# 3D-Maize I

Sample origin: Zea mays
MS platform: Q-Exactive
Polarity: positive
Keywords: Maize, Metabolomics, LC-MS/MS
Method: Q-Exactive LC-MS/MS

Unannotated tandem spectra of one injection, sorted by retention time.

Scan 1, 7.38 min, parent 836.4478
91.0578 (58), 167.0578 (36), 227.0220 (69), 229.0021 (57), 247.0158 (33), 269.0188 (39), 299.0664 (34), 363.2200 (100), 433.3059 (39), 509.3062 (40)

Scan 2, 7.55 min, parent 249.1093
87.0456 (58), 90.9781 (17), 99.0928 (12), 112.0888 (22), 122.0725 (13), 137.0842 (61), 161.0843 (80), 179.0951 (50), 220.1229 (21), 249.1130 (100)

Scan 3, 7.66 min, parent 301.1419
90.9779 (16), 109.0775 (6), 113.0613 (84), 148.9845 (7), 162.9993 (10), 167.0222 (6), 239.2029 (7), 301.1440 (100)

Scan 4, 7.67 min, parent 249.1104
81.0710 (17), 87.0453 (41), 90.9774 (15), 93.0711 (11), 95.0620 (15), 110.0724 (14), 161.0841 (50), 179.0942 (15), 202.1112 (12), 249.1132 (100)

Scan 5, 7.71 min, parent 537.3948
369.2076 (1), 537.3946 (100)

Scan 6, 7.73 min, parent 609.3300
90.9777 (26), 106.9283 (21), 141.1835 (27), 234.1630 (23), 283.2675 (100), 540.4056 (34)

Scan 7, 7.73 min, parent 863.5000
146.9828 (4), 375.2528 (11), 377.2713 (13), 636.4760 (6), 637.4793 (100), 638.4828 (43), 639.4995 (4), 689.8499 (4), 757.0473 (4), 863.5073 (11)

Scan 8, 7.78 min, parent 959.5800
86.0978 (27), 90.9779 (22), 405.1453 (8), 681.3538 (14), 729.7751 (9), 734.2026 (8), 808.9982 (11), 928.7150 (8), 930.9162 (10), 959.5726 (100)

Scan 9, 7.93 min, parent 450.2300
90.9778 (7), 111.0457 (12), 155.0702 (100), 156.0759 (11), 173.0811 (21), 217.1069 (18), 218.1134 (3), 389.1867 (10), 433.2069 (83), 434.2110 (24)

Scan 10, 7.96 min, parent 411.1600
176.0177 (2), 320.3365 (2), 342.8020 (2), 344.2264 (2), 411.1626 (100)

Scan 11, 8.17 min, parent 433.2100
83.0506 (7), 111.0444 (13), 127.0770 (4), 129.0562 (5), 155.0703 (100), 156.0737 (8), 173.0810 (22), 217.1073 (11), 389.1811 (8), 433.2068 (34)

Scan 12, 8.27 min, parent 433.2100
83.0506 (7), 111.0457 (14), 127.0772 (3), 129.0563 (4), 155.0703 (100), 156.0738 (8), 173.0808 (21), 217.1105 (16), 389.1807 (6), 433.2068 (36)

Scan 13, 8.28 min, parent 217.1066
87.0456 (12), 101.0612 (13), 111.0445 (39), 129.0565 (22), 155.0702 (85), 158.0834 (21), 172.9545 (13), 173.0808 (56), 194.9436 (61), 217.1061 (100)

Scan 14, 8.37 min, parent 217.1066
83.0504 (14), 101.0613 (14), 111.0443 (36), 129.0549 (19), 155.0702 (92), 158.0812 (21), 173.0810 (57), 194.9435 (95), 212.9549 (16), 217.1061 (100)

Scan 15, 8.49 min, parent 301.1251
137.8734 (5), 181.9446 (5), 193.1174 (5), 224.9009 (9), 251.8891 (25), 254.8502 (7), 272.9796 (5), 279.8694 (5), 301.1255 (100)

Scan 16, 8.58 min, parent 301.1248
213.9092 (5), 222.4538 (4), 251.8895 (23), 301.1249 (100)

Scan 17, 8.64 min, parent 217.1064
87.0445 (17), 111.0443 (40), 129.0546 (19), 155.0702 (91), 157.0260 (17), 158.0832 (21), 172.9549 (13), 173.0809 (49), 194.9435 (95), 217.1059 (100)

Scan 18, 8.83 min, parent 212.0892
88.0772 (38), 113.9653 (28), 130.0864 (100), 131.9758 (12), 144.0675 (50), 152.0693 (10), 188.9265 (12), 193.9317 (13), 203.9409 (7), 212.0927 (59)

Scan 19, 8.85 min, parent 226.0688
90.9771 (20), 128.9523 (7), 146.9629 (6), 158.0812 (100), 159.0847 (12), 163.9402 (22), 181.9536 (12), 186.9595 (7), 203.9418 (12), 208.9472 (7)
